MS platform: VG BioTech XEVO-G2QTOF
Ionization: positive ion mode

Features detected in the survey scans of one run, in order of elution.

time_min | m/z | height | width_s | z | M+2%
5.16 | 147.118 | 3.5e2 | 20 | - | -
5.16 | 381.140 | 3.2e2 | 7 | - | -
5.16 | 663.372 | 3.2e2 | 14 | - | -
5.16 | 569.302 | 2.6e2 | 16 | - | -
5.16 | 473.289 | 2.0e2 | 15 | - | -
5.16 | 155.104 | 1.7e2 | 17 | - | -
5.16 | 177.166 | 1.6e2 | 13 | - | -
5.16 | 605.362 | 1.6e2 | 14 | - | -
5.16 | 393.314 | 1.3e2 | 13 | - | -
5.18 | 339.101 | 6.2e2 | 16 | - | -
5.18 | 455.284 | 4.4e2 | 13 | - | -
5.18 | 201.166 | 4.3e2 | 33 | - | -
5.18 | 723.365 | 3.3e2 | 11 | - | -
5.20 | 689.355 | 6.7e2 | 10 | - | -
5.20 | 299.201 | 3.8e2 | 13 | - | -
5.20 | 133.104 | 3.3e2 | 7 | - | -
5.20 | 547.251 | 3.1e2 | 17 | - | -
5.20 | 178.058 | 2.7e2 | 25 | - | -
5.20 | 123.117 | 2.5e2 | 22 | - | -
5.20 | 517.285 | 1.5e2 | 16 | - | -
5.22 | 531.205 | 6.2e2 | 19 | - | -
5.22 | 173.133 | 4.7e2 | 25 | - | -
5.22 | 554.250 | 2.8e2 | 11 | - | -
5.24 | 433.243 | 3.2e2 | 9 | - | -
5.24 | 621.374 | 2.9e2 | 13 | - | -
5.24 | 739.368 | 1.7e2 | 8 | - | -
5.28 | 215.178 | 7.2e2 | 16 | - | -
5.28 | 321.248 | 4.7e2 | 7 | - | -
5.28 | 553.297 | 4.0e2 | 16 | - | -
5.28 | 551.259 | 3.6e2 | 9 | - | -
5.28 | 533.280 | 3.5e2 | 25 | - | -
5.28 | 553.246 | 3.0e2 | 22 | - | -
5.28 | 275.201 | 2.6e2 | 9 | - | -
5.28 | 85.028 | 1.4e2 | 19 | - | -
5.31 | 187.096 | 7.2e2 | 11 | - | -
5.31 | 1188.496 | 6.0e2 | 4 | - | -
5.31 | 151.074 | 5.3e2 | 19 | - | -
5.31 | 1169.464 | 5.2e2 | 11 | - | -
5.31 | 257.191 | 4.5e2 | 12 | - | -
5.31 | 570.252 | 4.2e2 | 10 | - | -
5.31 | 339.114 | 3.6e2 | 25 | - | -
5.31 | 533.251 | 3.6e2 | 12 | - | -
5.31 | 325.111 | 3.3e2 | 9 | - | -
5.31 | 159.119 | 2.8e2 | 23 | - | -
5.31 | 461.254 | 1.7e2 | 20 | - | -
5.33 | 285.217 | 6.1e2 | 11 | - | -
5.33 | 267.211 | 4.5e2 | 14 | - | -
5.33 | 848.311 | 4.4e2 | 16 | - | -
5.33 | 247.171 | 4.4e2 | 16 | - | -
5.33 | 281.154 | 4.3e2 | 20 | - | -
5.33 | 267.172 | 3.8e2 | 9 | - | -
5.33 | 161.131 | 2.2e2 | 26 | - | -
5.35 | 499.237 | 2.9e2 | 24 | - | -
5.35 | 109.101 | 2.2e2 | 13 | - | -
5.38 | 1072.487 | 3.4e2 | 9 | - | -
5.38 | 501.313 | 3.4e2 | 19 | - | -
5.38 | 125.060 | 3.0e2 | 25 | - | -
5.38 | 1194.486 | 2.3e2 | 13 | - | -
5.38 | 209.152 | 2.1e2 | 36 | - | -
5.43 | 529.193 | 5.4e2 | 13 | - | -
5.43 | 143.070 | 5.3e2 | 12 | - | -
5.43 | 107.086 | 4.7e2 | 16 | - | -
5.43 | 299.171 | 4.5e2 | 16 | - | -
5.43 | 287.242 | 4.5e2 | 16 | - | -
5.43 | 1106.522 | 3.3e2 | 15 | 1 | -
5.43 | 413.207 | 2.7e2 | 8 | - | -
5.43 | 1072.533 | 2.0e2 | 20 | - | -
5.46 | 459.310 | 6.6e2 | 11 | - | -
5.46 | 1023.534 | 4.8e2 | 15 | - | -
5.46 | 1462.606 | 4.6e2 | 12 | - | -
5.46 | 273.220 | 2.8e2 | 16 | - | -
5.46 | 1193.951 | 2.6e2 | 11 | - | -
5.46 | 1461.599 | 2.4e2 | 11 | - | -
5.46 | 467.315 | 2.1e2 | 12 | - | -
5.48 | 285.223 | 7.6e2 | 17 | - | -
5.48 | 1192.445 | 4.3e2 | 12 | 2 | -
5.48 | 1129.410 | 4.2e2 | 11 | - | -
5.48 | 571.306 | 4.0e2 | 10 | - | -
5.48 | 1152.977 | 3.4e2 | 13 | 2 | -
5.48 | 269.234 | 2.5e2 | 24 | - | -
5.48 | 1493.070 | 2.2e2 | 11 | - | -
5.51 | 706.350 | 5.0e2 | 7 | - | -
5.51 | 586.239 | 4.5e2 | 13 | - | -
5.51 | 646.290 | 2.4e2 | 12 | - | -
5.51 | 711.316 | 2.3e2 | 18 | - | -
5.51 | 189.162 | 2.1e2 | 12 | - | -
5.56 | 503.324 | 2.4e2 | 15 | - | -
5.56 | 145.099 | 2.4e2 | 18 | - | -
5.58 | 639.192 | 2.6e2 | 19 | - | -
5.58 | 231.046 | 1.9e2 | 23 | - | -
5.58 | 571.321 | 1.9e2 | 17 | - | -
5.60 | 625.258 | 6.3e2 | 10 | - | -
5.60 | 451.253 | 5.5e2 | 9 | - | -
5.60 | 319.231 | 3.5e2 | 27 | - | -
5.60 | 191.140 | 3.1e2 | 34 | - | -
5.60 | 288.237 | 2.2e2 | 15 | - | -
5.63 | 181.122 | 5.2e2 | 8 | - | -
5.63 | 147.116 | 3.2e2 | 25 | - | -
5.63 | 323.254 | 2.0e2 | 15 | - | -
5.63 | 553.228 | 1.6e2 | 13 | - | -
5.67 | 215.179 | 7.3e2 | 8 | - | -
5.67 | 633.323 | 5.6e2 | 6 | - | -
5.67 | 203.177 | 5.1e2 | 14 | - | -
5.67 | 417.241 | 4.5e2 | 11 | - | -
5.67 | 109.028 | 3.9e2 | 15 | - | -
5.67 | 1071.483 | 2.2e2 | 10 | - | -
5.67 | 143.072 | 2.0e2 | 10 | - | -
5.67 | 193.159 | 1.5e2 | 15 | - | -
5.69 | 467.313 | 7.3e2 | 4 | - | -
5.69 | 293.210 | 6.5e2 | 8 | - | -
5.69 | 243.209 | 4.0e2 | 8 | - | -
5.69 | 365.144 | 3.6e2 | 14 | - | -
5.69 | 457.291 | 2.7e2 | 12 | - | -
5.69 | 435.262 | 2.7e2 | 15 | - | -
5.69 | 109.102 | 2.3e2 | 26 | - | -
5.71 | 127.038 | 7.4e2 | 11 | - | -
5.71 | 304.235 | 1.5e2 | 18 | - | -
5.74 | 231.051 | 7.1e2 | 9 | - | -
5.74 | 1089.496 | 7.0e2 | 5 | - | -
5.74 | 187.097 | 4.9e2 | 7 | - | -
5.74 | 1353.614 | 3.8e2 | 11 | - | -
5.74 | 281.154 | 2.6e2 | 17 | - | -
5.74 | 417.165 | 1.4e2 | 12 | - | -
5.76 | 133.102 | 2.4e2 | 16 | - | -
5.76 | 123.116 | 2.1e2 | 27 | - | -
5.76 | 119.085 | 2.1e2 | 9 | - | -
5.81 | 235.207 | 7.2e2 | 6 | - | -
5.81 | 705.343 | 6.9e2 | 7 | - | -
5.81 | 705.366 | 2.8e2 | 14 | - | -
5.81 | 143.107 | 2.8e2 | 14 | - | -
5.81 | 175.143 | 2.1e2 | 7 | - | -
5.81 | 267.170 | 1.9e2 | 15 | - | -
5.81 | 265.167 | 1.6e2 | 15 | - | -
5.81 | 109.099 | 1.3e2 | 12 | - | -
5.83 | 265.157 | 6.9e2 | 11 | - | -
5.83 | 452.242 | 4.0e2 | 14 | - | -
5.86 | 1169.979 | 5.9e2 | 7 | - | -
5.86 | 215.182 | 2.8e2 | 6 | - | -
5.86 | 523.246 | 2.5e2 | 22 | - | -
5.86 | 613.270 | 2.3e2 | 7 | - | -
5.86 | 992.552 | 1.5e2 | 7 | - | -
5.88 | 301.182 | 5.9e2 | 13 | - | -
5.88 | 415.220 | 5.7e2 | 13 | - | -
5.88 | 735.314 | 4.0e2 | 14 | - | -
5.88 | 233.191 | 2.3e2 | 14 | - | -
5.88 | 382.135 | 1.7e2 | 7 | - | -
5.88 | 737.329 | 1.6e2 | 11 | - | -
5.93 | 536.291 | 3.6e2 | 5 | - | -
5.93 | 467.230 | 2.8e2 | 7 | - | -
5.95 | 535.295 | 5.4e2 | 10 | - | -
5.95 | 270.229 | 4.6e2 | 8 | - | -
5.95 | 453.254 | 4.0e2 | 13 | - | -
5.95 | 471.279 | 2.9e2 | 13 | - | -
5.95 | 203.184 | 2.9e2 | 8 | - | -
5.95 | 439.267 | 2.2e2 | 8 | - | -
5.95 | 525.267 | 1.9e2 | 10 | - | -
5.96 | 175.147 | 2.8e2 | 3 | - | -
5.96 | 454.269 | 2.2e2 | 5 | - | -
5.97 | 203.176 | 7.1e2 | 4 | - | -
5.97 | 600.295 | 4.8e2 | 6 | - | -
5.97 | 142.121 | 1.8e2 | 10 | - | -
5.97 | 445.260 | 1.6e2 | 11 | - | -
5.97 | 195.065 | 1.5e2 | 17 | - | -
5.97 | 601.291 | 1.4e2 | 5 | - | -
5.97 | 321.244 | 1.3e2 | 15 | - | -
5.98 | 690.378 | 4.0e2 | 6 | - | -
5.98 | 201.165 | 3.4e2 | 6 | - | -
5.98 | 293.209 | 3.2e2 | 8 | - | -
5.98 | 550.230 | 3.0e2 | 2 | - | -
5.98 | 365.143 | 2.1e2 | 4 | - | -
5.98 | 470.271 | 1.8e2 | 6 | - | -
5.98 | 608.273 | 1.5e2 | 3 | - | -
5.99 | 457.297 | 5.0e2 | 5 | - | -
5.99 | 604.376 | 2.3e2 | 3 | - | -
5.99 | 605.370 | 2.0e2 | 14 | - | -
5.99 | 435.254 | 1.6e2 | 7 | - | -
5.99 | 277.217 | 1.4e2 | 3 | - | -
6.00 | 439.278 | 5.4e2 | 6 | - | -
6.00 | 707.377 | 4.3e2 | 6 | - | -
6.00 | 241.198 | 3.9e2 | 3 | - | -
6.00 | 543.289 | 1.7e2 | 8 | - | -
6.01 | 691.371 | 4.9e2 | 6 | 1 | -
6.01 | 443.322 | 3.7e2 | 7 | - | -
6.01 | 426.315 | 3.2e2 | 4 | - | -
6.01 | 159.113 | 2.5e2 | 5 | - | -
6.01 | 233.188 | 2.2e2 | 11 | - | -
6.01 | 541.264 | 2.0e2 | 8 | - | -
6.01 | 207.140 | 2.0e2 | 7 | - | -
6.01 | 260.213 | 1.8e2 | 3 | - | -
6.01 | 121.102 | 1.8e2 | 8 | - | -
6.01 | 625.252 | 1.4e2 | 4 | - | -
6.03 | 709.397 | 7.2e2 | 7 | - | -
6.03 | 281.155 | 5.0e2 | 5 | - | -
6.03 | 449.231 | 5.0e2 | 5 | - | -
6.03 | 535.300 | 4.1e2 | 7 | - | -
6.03 | 125.097 | 3.8e2 | 8 | - | -
6.03 | 537.258 | 3.2e2 | 6 | - | -
6.03 | 767.375 | 2.9e2 | 7 | - | -
6.03 | 293.214 | 2.4e2 | 6 | - | -
6.06 | 467.243 | 4.8e2 | 4 | - | -
6.06 | 609.278 | 3.6e2 | 7 | - | -
6.06 | 151.112 | 3.2e2 | 7 | - | -
6.06 | 170.087 | 3.1e2 | 6 | - | -
6.06 | 203.181 | 2.6e2 | 8 | - | -
6.06 | 239.164 | 1.7e2 | 10 | - | -
6.06 | 545.235 | 1.3e2 | 5 | - | -
6.07 | 211.133 | 6.8e2 | 4 | - | -
6.07 | 533.224 | 5.2e2 | 9 | - | -
6.07 | 690.356 | 3.9e2 | 6 | - | -
6.07 | 541.215 | 3.0e2 | 7 | - | -
6.07 | 551.278 | 2.6e2 | 6 | - | -
6.07 | 193.121 | 2.1e2 | 6 | - | -
6.07 | 119.083 | 2.0e2 | 7 | - | -
6.08 | 585.344 | 4.7e2 | 3 | 1 | -
6.08 | 603.362 | 2.7e2 | 2 | - | -
6.08 | 558.294 | 2.6e2 | 6 | - | -
6.08 | 187.144 | 1.3e2 | 4 | - | -
6.08 | 604.359 | 2.7e2 | 5 | - | -
6.08 | 329.249 | 1.3e2 | 3 | - | -
6.08 | 137.132 | 1.2e2 | 3 | - | -
6.08 | 186.958 | 1.1e2 | 6 | - | -
6.09 | 535.231 | 7.0e2 | 3 | - | -
6.09 | 459.313 | 4.0e2 | 3 | - | -
6.09 | 621.363 | 3.2e2 | 7 | - | -
6.09 | 149.131 | 1.8e2 | 4 | - | -
6.09 | 111.522 | 1.3e2 | 7 | - | -
6.10 | 271.241 | 5.8e2 | 4 | - | -
6.10 | 453.263 | 5.1e2 | 2 | - | -
6.10 | 158.961 | 4.0e2 | 11 | - | -
6.10 | 339.105 | 2.4e2 | 9 | - | -
6.10 | 611.245 | 2.2e2 | 5 | - | -
6.10 | 119.087 | 2.0e2 | 6 | - | -
6.10 | 273.219 | 1.8e2 | 8 | - | -
6.10 | 593.224 | 1.6e2 | 4 | - | -
6.10 | 259.095 | 1.3e2 | 2 | - | -
6.10 | 765.377 | 1.2e2 | 7 | - | -
6.10 | 187.153 | 1.1e2 | 3 | - | -
6.11 | 616.373 | 3.7e2 | 2 | - | -
6.11 | 161.132 | 3.1e2 | 5 | - | -
6.11 | 133.100 | 2.5e2 | 13 | - | -
6.11 | 624.290 | 1.7e2 | 2 | - | -
6.11 | 616.351 | 1.5e2 | 12 | - | -
6.11 | 553.296 | 5.8e2 | 3 | - | -
6.11 | 453.257 | 5.1e2 | 3 | - | -
6.11 | 553.249 | 4.5e2 | 2 | - | -
6.11 | 323.256 | 2.8e2 | 5 | - | -
6.11 | 590.279 | 2.5e2 | 4 | - | -
6.11 | 639.240 | 2.4e2 | 3 | - | -
6.11 | 289.254 | 1.9e2 | 7 | - | -
6.11 | 608.283 | 1.3e2 | 5 | - | -
6.11 | 184.985 | 1.1e2 | 10 | - | -
6.11 | 167.070 | 1.1e2 | 3 | - | -
6.12 | 588.336 | 4.8e2 | 3 | - | -
6.12 | 467.236 | 2.8e2 | 4 | - | -
6.12 | 145.050 | 2.7e2 | 12 | - | -
6.12 | 285.220 | 2.7e2 | 3 | - | -
6.12 | 325.114 | 2.3e2 | 7 | - | -
6.12 | 323.266 | 2.3e2 | 2 | - | -
6.12 | 255.212 | 2.1e2 | 4 | - | -
6.12 | 530.310 | 1.5e2 | 3 | - | -
6.12 | 552.296 | 1.3e2 | 2 | - | -
6.12 | 536.285 | 3.1e2 | 10 | - | -
6.12 | 191.141 | 2.0e2 | 2 | - | -
6.12 | 701.330 | 1.9e2 | 2 | - | -
6.12 | 357.309 | 1.7e2 | 2 | - | -
6.12 | 219.174 | 1.5e2 | 4 | - | -
6.12 | 1063.432 | 1.2e2 | 3 | - | -
6.12 | 213.147 | 1.2e2 | 3 | - | -
6.12 | 505.278 | 1.1e2 | 3 | - | -
6.13 | 571.304 | 3.1e2 | 3 | 1 | -
6.13 | 485.238 | 2.5e2 | 4 | - | -
6.13 | 159.120 | 2.3e2 | 2 | - | -
6.13 | 617.383 | 2.2e2 | 2 | - | -
6.13 | 605.375 | 2.0e2 | 3 | - | -
6.13 | 191.166 | 2.0e2 | 4 | - | -
6.13 | 585.237 | 2.0e2 | 5 | - | -
6.13 | 205.158 | 1.9e2 | 5 | - | -
6.13 | 189.166 | 1.4e2 | 5 | - | -
6.13 | 267.168 | 1.4e2 | 4 | - | -
6.13 | 186.955 | 1.3e2 | 3 | - | -
6.14 | 217.194 | 3.3e2 | 12 | - | -
6.14 | 158.965 | 2.9e2 | 3 | - | -
6.14 | 147.114 | 2.0e2 | 17 | - | -
6.14 | 737.341 | 1.9e2 | 5 | - | -
6.14 | 130.965 | 1.7e2 | 2 | - | -
6.14 | 543.271 | 1.7e2 | 3 | - | -
6.14 | 437.282 | 1.5e2 | 3 | - | -
6.14 | 525.294 | 1.2e2 | 4 | - | -
6.14 | 305.251 | 5.7e2 | 6 | - | -
6.14 | 201.162 | 4.2e2 | 9 | - | -
6.14 | 504.287 | 2.9e2 | 3 | - | -
6.14 | 111.024 | 2.3e2 | 6 | - | -
6.14 | 784.400 | 2.1e2 | 3 | - | -
6.14 | 470.266 | 1.7e2 | 3 | - | -
6.14 | 251.191 | 1.1e2 | 4 | - | -
6.15 | 469.249 | 3.9e2 | 5 | - | -
6.15 | 708.356 | 2.3e2 | 3 | - | -
6.15 | 177.164 | 2.2e2 | 9 | - | -
6.15 | 767.358 | 1.7e2 | 6 | - | -
6.15 | 639.262 | 1.3e2 | 2 | - | -
6.15 | 231.176 | 1.3e2 | 3 | - | -
6.16 | 423.287 | 6.4e2 | 7 | - | -
6.16 | 127.039 | 3.2e2 | 21 | - | -
6.16 | 159.114 | 1.8e2 | 10 | - | -
6.16 | 525.212 | 1.5e2 | 6 | - | -
6.16 | 709.383 | 1.2e2 | 7 | - | -
6.17 | 255.194 | 4.0e2 | 5 | - | -
6.17 | 405.276 | 2.5e2 | 5 | - | -
6.17 | 433.233 | 1.8e2 | 7 | - | -
6.17 | 583.233 | 1.5e2 | 5 | - | -
6.21 | 303.234 | 5.9e2 | 10 | - | -
6.21 | 319.224 | 3.3e2 | 4 | - | -
6.21 | 241.190 | 2.6e2 | 7 | - | -
6.21 | 251.179 | 2.4e2 | 5 | - | -
6.21 | 550.285 | 2.3e2 | 11 | - | -
6.21 | 419.263 | 1.7e2 | 6 | - | -
6.22 | 485.256 | 7.3e2 | 6 | 1 | -
6.22 | 690.372 | 6.5e2 | 7 | - | -
6.22 | 733.386 | 2.4e2 | 11 | - | -
6.22 | 691.359 | 2.2e2 | 4 | - | -
6.22 | 537.307 | 1.9e2 | 6 | - | -
6.22 | 427.322 | 1.4e2 | 9 | - | -
6.22 | 1140.485 | 1.4e2 | 5 | - | -
6.22 | 503.258 | 1.2e2 | 15 | - | -
6.23 | 425.308 | 7.5e2 | 4 | 1 | -
6.23 | 407.294 | 5.3e2 | 4 | - | -
6.23 | 1137.493 | 5.0e2 | 8 | - | -
6.23 | 485.244 | 3.3e2 | 5 | - | -
6.23 | 288.241 | 3.3e2 | 15 | - | -
6.23 | 1055.504 | 3.1e2 | 4 | - | -
6.23 | 135.116 | 2.9e2 | 13 | - | -
6.23 | 467.247 | 2.7e2 | 13 | - | -
6.23 | 473.297 | 2.0e2 | 5 | - | -
6.23 | 277.210 | 1.6e2 | 7 | - | -
6.23 | 241.198 | 1.5e2 | 7 | - | -
6.23 | 440.283 | 1.2e2 | 7 | - | -
6.24 | 437.266 | 6.7e2 | 11 | - | -
6.24 | 1057.533 | 5.8e2 | 7 | - | -
6.24 | 367.152 | 5.4e2 | 5 | - | -
6.24 | 535.228 | 4.4e2 | 6 | - | -
6.24 | 640.300 | 4.3e2 | 4 | - | -
6.24 | 417.244 | 3.9e2 | 7 | - | -
6.24 | 553.218 | 3.7e2 | 10 | - | -
6.24 | 1039.517 | 3.6e2 | 3 | - | -
6.24 | 457.295 | 3.6e2 | 3 | - | -
6.24 | 517.286 | 2.1e2 | 15 | - | -
6.24 | 454.260 | 1.8e2 | 7 | - | -
6.24 | 1039.483 | 1.8e2 | 4 | - | -
6.24 | 513.255 | 1.7e2 | 6 | - | -
6.24 | 121.101 | 1.1e2 | 8 | - | -
6.26 | 607.191 | 3.2e2 | 3 | - | -
6.26 | 213.158 | 2.4e2 | 7 | - | -
6.26 | 612.284 | 1.3e2 | 8 | - | -
6.27 | 547.194 | 6.9e2 | 5 | - | -
6.27 | 449.231 | 4.8e2 | 7 | 1 | -
6.27 | 187.146 | 3.2e2 | 7 | - | -
6.27 | 270.229 | 3.2e2 | 5 | - | -
6.27 | 600.296 | 3.0e2 | 6 | - | -
6.27 | 127.037 | 2.9e2 | 19 | - | -
6.27 | 747.353 | 2.0e2 | 6 | - | -
6.28 | 243.209 | 5.6e2 | 5 | - | -
6.28 | 231.048 | 3.1e2 | 14 | - | -
6.28 | 173.130 | 2.7e2 | 15 | - | -
6.28 | 609.249 | 2.5e2 | 6 | - | -
6.28 | 487.268 | 2.3e2 | 5 | - | -
6.28 | 588.332 | 1.9e2 | 7 | - | -
6.28 | 213.161 | 1.8e2 | 8 | - | -
6.28 | 265.157 | 1.7e2 | 6 | - | -
6.28 | 169.124 | 1.6e2 | 5 | - | -
6.28 | 585.247 | 1.4e2 | 7 | - | -
6.28 | 515.205 | 1.1e2 | 7 | - | -
6.29 | 547.207 | 6.8e2 | 5 | - | -
6.29 | 439.279 | 4.8e2 | 5 | - | -
6.29 | 441.292 | 4.4e2 | 7 | - | -
6.29 | 287.200 | 3.6e2 | 6 | - | -
6.29 | 133.101 | 2.5e2 | 6 | - | -
6.29 | 429.343 | 2.4e2 | 5 | - | -
6.29 | 536.297 | 2.4e2 | 10 | - | -
6.29 | 565.239 | 2.2e2 | 5 | - | -
6.29 | 607.215 | 2.0e2 | 10 | - | -
6.29 | 191.143 | 1.4e2 | 12 | - | -
6.29 | 421.276 | 1.4e2 | 8 | - | -
6.29 | 229.200 | 1.3e2 | 9 | - | -
6.33 | 438.270 | 2.7e2 | 8 | - | -
6.33 | 283.240 | 1.4e2 | 6 | - | -
6.33 | 255.205 | 1.3e2 | 5 | - | -
6.34 | 393.233 | 4.9e2 | 3 | - | -
6.34 | 217.196 | 2.8e2 | 5 | - | -
6.34 | 231.175 | 2.0e2 | 2 | - | -
6.34 | 271.235 | 1.8e2 | 12 | - | -
6.34 | 409.273 | 1.8e2 | 6 | - | -
6.34 | 550.275 | 1.7e2 | 16 | - | -
6.34 | 311.202 | 1.6e2 | 7 | - | -
6.35 | 532.317 | 3.6e2 | 4 | - | -
6.35 | 1016.517 | 1.6e2 | 3 | - | -
6.35 | 142.121 | 1.6e2 | 6 | - | -
6.35 | 616.379 | 1.4e2 | 13 | - | -
6.35 | 569.231 | 1.1e2 | 5 | - | -
6.35 | 978.570 | 4.9e2 | 3 | - | -
6.35 | 534.354 | 3.3e2 | 7 | - | -
